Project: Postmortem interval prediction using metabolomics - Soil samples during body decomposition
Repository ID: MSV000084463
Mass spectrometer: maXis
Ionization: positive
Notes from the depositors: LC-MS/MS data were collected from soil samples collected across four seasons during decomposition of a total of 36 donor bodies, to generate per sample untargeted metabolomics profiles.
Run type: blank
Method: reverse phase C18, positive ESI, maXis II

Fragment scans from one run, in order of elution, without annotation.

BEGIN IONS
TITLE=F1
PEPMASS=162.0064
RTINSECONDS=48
88.9678 36
105.0361 100
135.0420 13
146.0577 23
END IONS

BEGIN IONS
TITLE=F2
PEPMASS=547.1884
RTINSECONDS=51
233.0286 2
233.0813 13
337.1017 100
338.1068 24
339.1071 5
END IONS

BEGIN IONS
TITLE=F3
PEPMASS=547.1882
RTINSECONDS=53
233.0773 19
234.0770 7
337.1020 100
338.0331 4
338.1064 17
339.0518 2
339.0965 2
339.1236 4
END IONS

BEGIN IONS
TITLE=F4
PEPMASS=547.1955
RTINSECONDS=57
233.0724 11
234.0794 3
235.0697 3
337.1004 100
338.0447 3
338.1038 15
339.1134 3
END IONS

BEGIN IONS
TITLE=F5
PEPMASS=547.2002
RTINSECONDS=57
233.0347 2
233.0760 16
234.0805 3
337.1022 100
338.0239 3
338.1059 24
339.1120 3
END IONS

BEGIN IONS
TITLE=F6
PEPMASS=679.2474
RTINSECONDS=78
337.1053 53
338.1039 14
339.1109 5
365.0352 3
365.1339 100
366.1357 23
367.1473 4
END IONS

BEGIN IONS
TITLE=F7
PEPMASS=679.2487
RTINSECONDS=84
337.0334 3
337.1028 51
338.0858 5
338.1121 4
339.0977 4
365.0584 7
365.1382 100
366.1378 17
367.1456 5
END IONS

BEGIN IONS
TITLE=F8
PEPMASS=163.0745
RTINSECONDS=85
105.0339 51
163.0754 100
END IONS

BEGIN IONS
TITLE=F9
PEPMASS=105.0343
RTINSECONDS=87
95.0437 16
105.0349 100
END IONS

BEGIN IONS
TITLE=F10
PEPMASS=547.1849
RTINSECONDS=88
203.0777 3
233.0716 16
235.0548 2
273.0509 3
335.1862 2
337.0233 5
337.1050 100
338.0579 3
338.1072 19
339.1031 3
340.1103 3
END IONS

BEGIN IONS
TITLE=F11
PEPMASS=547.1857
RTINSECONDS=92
233.0660 10
233.0794 12
234.0761 3
337.1039 100
338.1076 18
339.1100 3
END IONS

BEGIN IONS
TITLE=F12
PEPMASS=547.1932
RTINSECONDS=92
233.0783 12
234.0750 3
337.1096 100
338.0271 3
338.1124 17
539.5080 2
END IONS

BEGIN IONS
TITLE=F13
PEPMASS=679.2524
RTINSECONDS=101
337.1056 55
338.1079 14
365.1364 100
366.1414 23
367.1268 3
END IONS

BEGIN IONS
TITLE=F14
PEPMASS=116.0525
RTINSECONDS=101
93.0322 14
116.0551 100
END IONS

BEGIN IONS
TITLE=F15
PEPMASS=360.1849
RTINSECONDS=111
105.0289 10
123.0348 6
163.0733 100
164.0757 15
233.0321 6
332.2208 5
339.2108 4
343.1615 4
358.2584 3
END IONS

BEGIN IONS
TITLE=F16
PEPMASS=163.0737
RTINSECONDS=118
105.0310 21
163.0741 100
END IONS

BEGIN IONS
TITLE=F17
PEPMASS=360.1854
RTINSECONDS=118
105.0358 18
163.0239 5
163.0739 100
164.0763 19
165.0535 5
179.0515 7
273.0550 4
321.2068 3
327.2305 8
343.1703 3
345.1499 4
END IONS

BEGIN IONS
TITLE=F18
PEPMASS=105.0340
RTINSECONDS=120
105.0303 100
105.2778 4
END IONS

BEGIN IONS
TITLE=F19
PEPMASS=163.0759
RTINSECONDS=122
105.0339 100
106.0385 8
END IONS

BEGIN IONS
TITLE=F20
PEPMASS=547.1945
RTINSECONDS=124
233.0796 11
234.0841 4
337.0245 4
337.1044 100
338.1078 23
339.1103 2
365.1227 2
END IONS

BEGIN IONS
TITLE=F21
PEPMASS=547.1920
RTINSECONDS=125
233.0330 2
233.0778 15
234.0824 3
337.1049 100
338.0274 2
338.1091 17
339.0862 2
END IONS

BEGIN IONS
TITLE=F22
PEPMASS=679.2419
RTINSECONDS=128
337.0350 3
337.1021 63
338.0968 12
365.1348 100
366.1414 19
367.1431 5
END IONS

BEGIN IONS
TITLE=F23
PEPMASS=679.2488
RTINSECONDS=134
336.9905 2
337.0307 5
337.1048 47
338.1049 10
365.1347 100
366.1442 21
367.1423 4
END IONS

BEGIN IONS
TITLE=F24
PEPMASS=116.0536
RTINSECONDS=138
75.0209 8
93.0233 9
93.0328 14
116.0500 100
END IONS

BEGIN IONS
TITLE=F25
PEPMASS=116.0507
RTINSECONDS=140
75.0287 25
93.0292 41
116.0528 100
END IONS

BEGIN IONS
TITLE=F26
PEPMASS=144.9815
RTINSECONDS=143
121.9651 100
122.0180 13
144.9854 64
END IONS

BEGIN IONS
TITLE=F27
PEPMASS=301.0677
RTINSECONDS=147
181.1530 9
233.0713 16
258.2404 10
261.0377 8
267.2078 13
299.1152 7
299.2744 7
301.0714 100
END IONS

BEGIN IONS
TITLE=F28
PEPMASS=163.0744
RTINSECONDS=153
105.0355 24
163.0752 100
END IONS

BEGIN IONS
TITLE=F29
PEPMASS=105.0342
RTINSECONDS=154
104.0693 15
104.9970 10
105.0295 100
END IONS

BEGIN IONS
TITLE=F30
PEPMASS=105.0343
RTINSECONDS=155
105.0100 11
105.0334 100
END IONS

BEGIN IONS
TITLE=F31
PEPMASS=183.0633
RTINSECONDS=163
97.9893 12
159.9669 11
165.0914 11
177.9762 19
183.0625 100
END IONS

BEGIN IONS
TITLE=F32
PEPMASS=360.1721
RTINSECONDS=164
105.0324 11
163.0425 9
163.0738 100
164.0787 11
179.0457 5
246.0816 4
252.0436 3
267.0607 4
321.1878 3
339.2122 4
343.1385 3
345.1649 2
END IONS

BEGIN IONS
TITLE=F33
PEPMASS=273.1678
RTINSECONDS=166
105.0280 2
105.0815 1
137.0945 2
163.0476 2
187.0280 3
191.1613 2
237.1154 1
237.1540 2
249.0809 2
250.0724 1
267.0834 2
271.1487 4
273.1669 100
END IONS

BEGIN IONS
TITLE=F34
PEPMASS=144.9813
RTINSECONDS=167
89.0576 16
99.0362 15
100.9842 11
103.9502 17
104.0116 3
121.9205 10
121.9665 68
122.0071 8
126.0986 9
144.9806 100
END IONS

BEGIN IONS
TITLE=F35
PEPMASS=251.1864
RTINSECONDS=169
117.0600 66
117.0850 100
120.0523 56
135.1103 45
175.1319 97
187.0012 53
194.1518 50
211.0408 32
233.1505 53
END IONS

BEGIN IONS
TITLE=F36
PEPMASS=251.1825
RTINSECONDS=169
90.0582 54
108.0650 58
117.0873 100
118.0946 48
124.0681 43
135.1025 71
174.9487 19
175.1081 47
181.1151 54
233.1508 76
246.9711 52
END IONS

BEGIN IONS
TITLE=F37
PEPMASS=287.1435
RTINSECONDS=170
105.0365 5
107.0824 9
164.0751 7
211.1975 5
215.1036 5
216.1305 5
233.0663 5
247.2009 3
252.1265 6
259.1165 8
265.0533 5
280.9140 6
285.1161 2
285.2842 6
287.1450 100
END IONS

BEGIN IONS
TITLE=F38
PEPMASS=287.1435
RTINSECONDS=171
215.1241 11
218.9357 2
219.0919 2
224.0669 7
258.9207 4
260.0563 5
269.1409 6
271.0976 4
280.8440 4
285.0705 5
285.2746 6
287.1478 100
END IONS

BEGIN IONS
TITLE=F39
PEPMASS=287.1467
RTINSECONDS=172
205.1262 7
215.1224 9
216.1256 5
245.0906 4
247.1181 6
265.0851 12
285.0548 8
285.0912 12
287.1479 100
END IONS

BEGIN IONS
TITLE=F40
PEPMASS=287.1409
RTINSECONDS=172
107.0758 43
149.0589 70
215.1283 100
227.0751 19
229.0586 38
238.0413 51
247.1606 41
252.9501 41
253.1300 19
255.0907 57
264.0759 69
271.0851 54
283.0724 41
285.0189 44
285.0973 59
285.1366 77
END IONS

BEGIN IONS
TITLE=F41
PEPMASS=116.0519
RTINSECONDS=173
93.0403 28
116.0527 100
END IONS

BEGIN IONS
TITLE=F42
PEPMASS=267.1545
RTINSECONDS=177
169.0422 7
215.0060 15
223.1974 15
240.2801 9
249.1285 12
251.1170 12
252.1628 12
261.0731 16
267.1530 100
END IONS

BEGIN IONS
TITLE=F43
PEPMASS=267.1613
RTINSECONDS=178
84.9587 84
90.0493 18
97.0714 88
141.0506 84
197.0152 57
209.0523 94
225.0871 62
244.9737 100
247.1457 79
251.1920 51
263.0035 28
265.1522 43
END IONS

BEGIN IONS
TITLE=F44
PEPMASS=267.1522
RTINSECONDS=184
191.1183 18
200.9936 13
223.2119 12
243.0349 15
249.1287 16
261.0187 11
267.1555 100
END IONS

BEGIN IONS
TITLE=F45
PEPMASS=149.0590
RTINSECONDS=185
105.0308 10
149.0574 100
END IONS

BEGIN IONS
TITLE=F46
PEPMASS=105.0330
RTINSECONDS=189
104.9916 19
105.0106 20
105.0335 100
END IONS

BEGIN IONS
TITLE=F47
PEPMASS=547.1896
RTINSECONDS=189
233.0798 16
234.0854 3
235.0849 2
337.1006 100
338.1045 27
339.0917 3
END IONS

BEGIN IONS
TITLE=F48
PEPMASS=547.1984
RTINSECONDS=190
233.0762 18
234.0770 3
337.1035 100
338.1076 19
END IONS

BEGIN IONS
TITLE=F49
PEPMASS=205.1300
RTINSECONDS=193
178.1065 10
178.9411 11
182.9840 7
187.0935 3
205.1269 100
END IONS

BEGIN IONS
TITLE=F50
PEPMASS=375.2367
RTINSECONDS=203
149.0564 11
171.9931 3
280.9901 4
315.1914 5
327.2363 2
329.1099 3
331.2180 4
339.3468 2
341.0670 3
375.2318 100
END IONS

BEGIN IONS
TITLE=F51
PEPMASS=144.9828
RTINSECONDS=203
99.0466 15
103.9375 17
121.9661 100
122.0050 15
122.0207 26
122.8686 3
122.9671 18
125.9867 28
131.9392 9
131.9622 10
144.9803 86
END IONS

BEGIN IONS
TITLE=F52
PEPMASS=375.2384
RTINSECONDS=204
149.0603 4
163.0757 4
195.0998 4
273.0696 4
291.1832 4
295.0551 3
307.1071 3
329.0937 3
333.2154 3
339.9113 5
367.1309 2
373.1904 3
373.2198 3
375.2339 100
END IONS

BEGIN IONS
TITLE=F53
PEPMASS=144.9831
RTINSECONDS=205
103.9468 12
118.0526 15
121.9423 9
121.9675 100
122.0623 9
131.9570 6
132.9536 11
END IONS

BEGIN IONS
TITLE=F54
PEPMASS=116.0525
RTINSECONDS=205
93.0366 79
113.0095 100
END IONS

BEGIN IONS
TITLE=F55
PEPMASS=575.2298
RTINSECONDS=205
126.9097 4
233.0517 8
233.0800 12
234.0868 4
260.1370 4
261.1049 32
262.1166 14
337.0996 73
338.1089 19
339.0482 5
339.1273 4
365.0357 5
365.1396 100
365.2559 3
366.0147 3
366.1407 28
394.8496 4
527.1953 4
END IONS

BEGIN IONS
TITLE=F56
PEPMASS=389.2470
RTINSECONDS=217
149.0100 3
149.0302 3
167.0324 5
387.1853 1
389.2503 100
END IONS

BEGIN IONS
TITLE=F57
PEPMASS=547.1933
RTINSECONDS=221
233.0762 16
337.1016 100
338.0153 2
338.0592 3
338.1042 20
339.1088 5
END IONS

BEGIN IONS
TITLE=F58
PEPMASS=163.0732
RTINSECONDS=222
77.0392 15
105.0356 26
134.9846 12
163.0719 100
END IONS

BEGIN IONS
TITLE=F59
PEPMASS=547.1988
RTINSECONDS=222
233.0762 21
337.0028 5
337.1034 100
338.1053 24
339.0724 3
END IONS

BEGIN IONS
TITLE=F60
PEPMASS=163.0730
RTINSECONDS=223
104.9885 45
105.0345 100
END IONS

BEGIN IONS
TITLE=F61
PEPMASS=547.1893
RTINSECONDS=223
233.0755 17
337.0131 5
337.1039 100
338.1057 32
339.1209 4
END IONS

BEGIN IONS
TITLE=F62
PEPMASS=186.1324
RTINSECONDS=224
79.0228 12
102.9760 14
127.0943 8
161.9635 11
163.1117 98
164.1100 16
171.0464 19
171.0881 12
181.0034 3
181.1314 28
181.9498 10
182.1403 10
186.1307 100
END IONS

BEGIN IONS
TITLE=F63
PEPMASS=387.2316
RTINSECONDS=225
175.0216 7
211.1222 5
255.1160 6
305.1459 3
340.1094 6
347.0323 5
363.2103 4
371.0811 4
381.0053 6
387.2327 100
END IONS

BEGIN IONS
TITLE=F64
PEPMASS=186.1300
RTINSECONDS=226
93.0380 12
127.0954 13
144.9848 11
145.0787 8
163.1146 100
181.0947 10
181.1287 35
186.1302 83
END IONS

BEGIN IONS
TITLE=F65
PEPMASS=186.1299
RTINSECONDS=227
89.0394 8
105.0268 6
106.0429 8
127.0918 6
140.1146 6
147.1049 4
162.8982 8
163.1118 57
163.1687 8
164.1213 11
169.0797 9
181.1219 23
186.1301 100
END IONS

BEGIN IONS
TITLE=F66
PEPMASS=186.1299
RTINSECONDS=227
89.0358 7
102.0389 6
127.0721 5
163.0302 5
163.0775 10
163.1088 16
181.0252 5
181.0980 11
181.1289 22
186.1288 100
END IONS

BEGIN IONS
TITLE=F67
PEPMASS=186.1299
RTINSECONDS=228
79.0203 24
95.0218 17
104.0557 10
105.0175 30
124.0884 7
145.1017 25
161.9728 13
163.1144 100
163.9767 17
164.1075 22
167.1523 14
180.9607 12
181.1160 36
186.1324 98
END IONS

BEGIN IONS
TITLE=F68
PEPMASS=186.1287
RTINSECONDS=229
85.0669 10
95.0279 8
117.0631 10
127.0903 24
135.0793 6
145.0827 8
145.1029 11
159.1015 8
163.0812 7
163.1137 70
164.1164 7
167.1105 3
169.0921 8
179.9483 7
179.9770 3
181.0893 12
181.1255 31
186.1260 100
END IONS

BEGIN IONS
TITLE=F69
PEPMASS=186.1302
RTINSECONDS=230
127.0941 8
145.0967 9
145.8292 6
163.0441 8
163.1134 100
167.0695 10
167.1109 4
169.0555 6
173.1974 7
181.1047 19
181.1253 21
182.9850 5
END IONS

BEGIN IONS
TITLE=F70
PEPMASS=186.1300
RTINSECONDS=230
137.9599 7
145.0791 19
145.1068 27
163.0156 9
163.0708 7
163.1124 94
164.1137 15
169.1150 13
181.1065 10
181.1332 6
182.0587 6
182.1290 7
186.1324 100
END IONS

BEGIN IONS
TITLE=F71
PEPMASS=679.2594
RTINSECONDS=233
337.1041 58
338.1068 16
365.1369 100
366.1388 27
367.1463 3
END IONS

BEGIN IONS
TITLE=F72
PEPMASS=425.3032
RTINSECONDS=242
101.0622 6
116.0728 7
117.0899 100
119.0919 6
175.1363 56
176.1110 6
176.1326 9
180.9900 8
233.0903 6
233.1791 28
251.1861 19
291.0229 6
291.2223 17
309.2218 9
311.2491 6
367.1905 6
382.9435 6
396.2472 8
END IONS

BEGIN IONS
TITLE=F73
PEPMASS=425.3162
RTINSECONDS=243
115.0476 11
117.0922 100
118.0780 14
175.0849 10
175.1315 79
181.9785 11
233.1495 17
233.1709 43
251.1755 28
291.1818 12
291.2165 24
307.0839 11
309.2222 11
323.0612 10
339.2328 12
366.1306 11
396.9115 13
423.0636 11
END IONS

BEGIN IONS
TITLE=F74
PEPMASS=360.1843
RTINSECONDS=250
105.0321 16
106.9150 4
163.0767 100
164.0542 5
164.0804 14
179.0665 9
226.1229 6
301.2021 4
317.1786 7
321.2060 4
339.1746 3
342.2079 5
END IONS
